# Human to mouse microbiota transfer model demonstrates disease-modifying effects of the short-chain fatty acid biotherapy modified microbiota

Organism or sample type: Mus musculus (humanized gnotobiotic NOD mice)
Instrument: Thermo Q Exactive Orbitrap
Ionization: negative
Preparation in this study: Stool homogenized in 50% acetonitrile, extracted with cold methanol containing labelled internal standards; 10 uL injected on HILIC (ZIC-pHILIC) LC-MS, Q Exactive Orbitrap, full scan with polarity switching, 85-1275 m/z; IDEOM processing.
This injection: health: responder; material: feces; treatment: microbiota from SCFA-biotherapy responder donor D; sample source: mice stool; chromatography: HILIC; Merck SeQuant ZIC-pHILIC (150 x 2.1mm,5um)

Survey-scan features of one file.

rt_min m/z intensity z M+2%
3.37 561.4867 1.7e7 1 -
3.37 279.2007 1.4e7 - -
3.37 453.2616 6.9e6 - -
3.37 339.1992 5.3e6 - -
3.37 275.2013 5.0e6 - -
3.38 281.2482 1.1e9 1 -
3.38 256.2359 1.4e8 - -
3.38 303.2327 6.2e7 1 -
3.38 269.2483 3.3e7 1 -
3.38 559.4719 1.5e7 - -
3.38 535.4716 9.4e6 - -
3.38 485.1772 8.3e6 - -
3.38 279.1730 8.3e6 - -
3.38 279.1909 7.1e6 - -
3.38 268.2359 6.6e6 - -
3.38 265.1476 5.9e6 - -
3.38 255.2778 4.6e6 - -
3.38 282.2352 4.1e6 - -
3.38 255.1810 3.4e6 - -
3.40 301.2169 3.3e7 1 -
3.40 279.1821 1.5e7 - -
3.40 279.2645 1.3e7 - -
3.40 467.2764 8.9e6 - -
3.40 279.2740 6.9e6 - -
3.40 295.2637 6.2e6 - -
3.40 491.2773 4.6e6 - -
3.41 306.2515 1.2e7 - -
3.41 187.0973 4.5e6 - -
3.41 499.1577 4.4e6 - -
3.43 343.2273 7.7e6 - -
3.43 285.2431 5.9e6 - -
3.43 557.4555 5.5e6 - -
3.43 507.2724 3.5e6 - -
3.45 279.2324 1.8e9 1 -
3.45 255.2325 8.3e8 - -
3.45 277.2169 1.9e8 1 -
3.45 257.2388 1.7e7 - -
3.45 521.4562 1.1e7 1 -
3.45 465.2621 8.2e6 - -
3.45 563.5017 7.6e6 - -
3.45 560.4748 6.5e6 - -
3.46 267.2326 2.6e7 - -
3.46 285.2700 7.3e6 - -
3.46 309.2220 5.6e6 - -
3.46 635.5230 3.9e6 - -
3.48 536.4755 5.4e6 - -
3.48 483.4407 4.5e6 - -
3.48 227.2128 4.4e6 - -
3.49 239.2012 7.8e6 - -
3.49 523.4710 7.4e6 - -
3.49 497.4567 4.7e6 - -
3.49 251.2016 4.5e6 - -
3.51 241.2169 9.6e8 1 2
3.51 253.2169 7.7e7 1 -
3.51 392.1530 1.8e7 1 -
3.51 265.2167 5.6e6 - -
3.51 537.4868 5.5e6 - -
3.52 378.1738 2.7e7 1 -
3.52 378.1373 1.2e7 - -
3.52 269.2117 5.0e6 - -
3.54 227.2012 1.7e8 1 -
3.54 565.2823 5.3e6 - -
3.54 337.3107 4.4e6 - -
3.55 299.2587 8.5e7 1 -
3.55 295.2275 3.3e7 1 -
3.55 293.2117 1.8e7 - -
3.55 162.0228 7.7e6 - -
3.55 551.3031 4.8e6 - -
3.57 297.2430 8.3e7 1 -
3.57 225.1856 5.7e6 - -
3.58 213.1856 4.5e7 1 -
3.58 271.2276 1.7e7 - -
3.58 396.1844 1.5e7 1 -
3.58 429.2954 3.9e6 - -
3.58 247.1338 3.8e6 - -
3.60 199.1700 4.0e7 - -
3.60 469.2557 3.4e6 - -
3.61 483.3116 7.6e6 - -
3.61 501.1721 7.3e6 - -
3.61 294.2159 4.3e6 - -
3.61 342.2644 4.1e6 - -
3.63 279.2579 7.2e6 - -
3.63 255.2048 4.7e6 - -
3.63 487.2271 4.7e6 - -
3.66 200.1734 6.7e6 - -
3.66 309.2065 6.7e6 - -
3.66 553.3189 6.3e6 - -
3.66 320.2277 5.8e6 - -
3.66 382.1681 5.1e6 - -
3.66 226.1116 3.9e6 - -
3.66 486.2570 3.5e6 - -
3.67 313.2380 5.8e7 1 -
3.67 394.1687 1.9e7 1 -
3.67 289.1652 1.5e7 - -
3.67 486.2236 1.1e7 - -
3.67 633.5080 3.8e6 - -
3.69 380.1527 1.2e7 - -
3.69 281.1300 4.5e6 - -
3.69 569.3126 3.6e6 - -
3.70 488.2748 6.2e6 - -
3.72 524.2992 3.6e6 - -
3.73 279.1749 9.5e6 - -
3.73 281.2806 5.4e6 - -
3.73 583.2768 5.1e6 - -
3.75 394.1316 6.1e6 - -
3.75 171.1388 4.8e6 - -
3.75 255.1325 4.1e6 - -
3.76 211.1336 4.3e6 - -
3.78 315.2537 3.8e7 1 -
3.79 531.2984 7.2e6 - -
3.79 496.2689 5.6e6 - -
3.79 322.2745 4.4e6 - -
3.82 639.4939 4.5e6 - -
3.84 482.2516 7.9e6 - -
3.84 179.5925 3.7e6 - -
3.84 580.3245 3.6e6 - -
3.85 157.1231 1.6e7 - -
3.87 359.1892 8.2e6 - -
3.87 412.1792 7.5e6 - -
3.88 293.1758 4.1e6 - -
3.90 485.3262 9.5e6 - -
3.90 179.0909 9.5e6 - -
3.91 241.2428 4.3e6 - -
3.93 279.1821 6.0e6 - -
3.94 498.2886 5.7e6 - -
3.96 395.1665 4.7e6 - -
3.97 312.2275 5.2e6 - -
3.99 316.6323 3.6e6 - -
4.00 282.6394 1.2e7 - -
4.00 478.2932 4.0e6 - -
4.00 410.1636 3.9e6 - -
4.02 155.1075 2.4e7 2 -
4.02 290.1355 2.3e7 - -
4.02 297.1128 8.9e6 - -
4.02 287.2224 5.0e6 - -
4.02 241.1753 3.7e6 - -
4.02 389.2690 3.6e6 - -
4.03 281.2994 3.9e6 - -
4.03 486.3298 3.9e6 - -
4.03 255.2771 3.7e6 - -
4.05 311.2223 1.8e7 - -
4.05 187.0883 3.6e6 - -
4.08 565.2827 5.3e6 - -
4.09 452.2775 3.4e7 - -
4.09 282.1380 2.9e7 - -
4.09 403.2692 7.8e6 - -
4.11 289.1278 9.7e6 - -
4.11 556.3260 4.9e6 - -
4.11 279.1823 4.8e6 - -
4.11 375.1833 3.8e6 - -
4.11 280.2618 3.4e6 - -
4.12 331.2474 7.6e6 - -
4.14 290.6370 9.3e6 - -
4.14 649.3442 5.2e6 - -
4.18 339.1555 1.7e7 1 -
4.18 476.2771 4.1e6 - -
4.18 281.2153 3.7e6 - -
4.20 289.6294 3.7e6 - -
4.21 433.3311 3.4e6 - -
4.26 438.2617 4.9e7 - -
4.26 392.2883 7.8e6 - -
4.26 281.2806 3.6e6 - -
4.27 474.3662 9.0e6 - -
4.27 279.2843 4.9e6 - -
4.32 313.1079 4.8e6 - -
4.32 516.2842 4.1e6 - -
4.33 142.0996 3.6e6 - -
4.36 457.3679 3.1e7 - -
4.36 439.2656 1.2e7 - -
4.36 295.1551 8.8e6 - -
4.36 471.3468 4.5e6 - -
4.38 179.0909 5.7e6 - -
4.42 296.1633 7.5e6 2 -
4.44 458.3713 1.1e7 - -
4.44 499.3055 7.1e6 - -
4.45 243.1708 6.3e6 - -
4.47 473.3625 2.3e7 - -
4.48 211.1337 4.1e6 - -
4.51 279.1816 3.7e6 - -
4.54 251.0557 8.5e6 - -
4.54 453.2823 7.7e6 1 -
4.58 512.2677 5.5e6 1 -
4.59 489.3563 8.7e6 - -
4.59 405.2640 8.1e6 1 -
4.59 393.2272 4.4e6 - -
4.59 619.2972 3.4e6 - -
4.61 487.3418 3.2e7 1 -
4.61 391.2852 2.3e7 - -
4.61 424.2463 1.1e7 - -
4.61 182.0457 7.5e6 - -
4.61 503.3360 6.6e6 1 -
4.61 410.2283 3.7e6 - -
4.64 514.2833 5.4e7 1 -
4.64 408.2829 4.3e7 1 -
4.64 112.9854 5.9e6 - -
4.64 517.3165 5.7e6 1 30
4.64 229.1552 4.8e6 - -
4.67 295.1302 5.8e6 - -
4.67 349.1404 4.3e6 - -
4.68 407.2796 1.6e8 - -
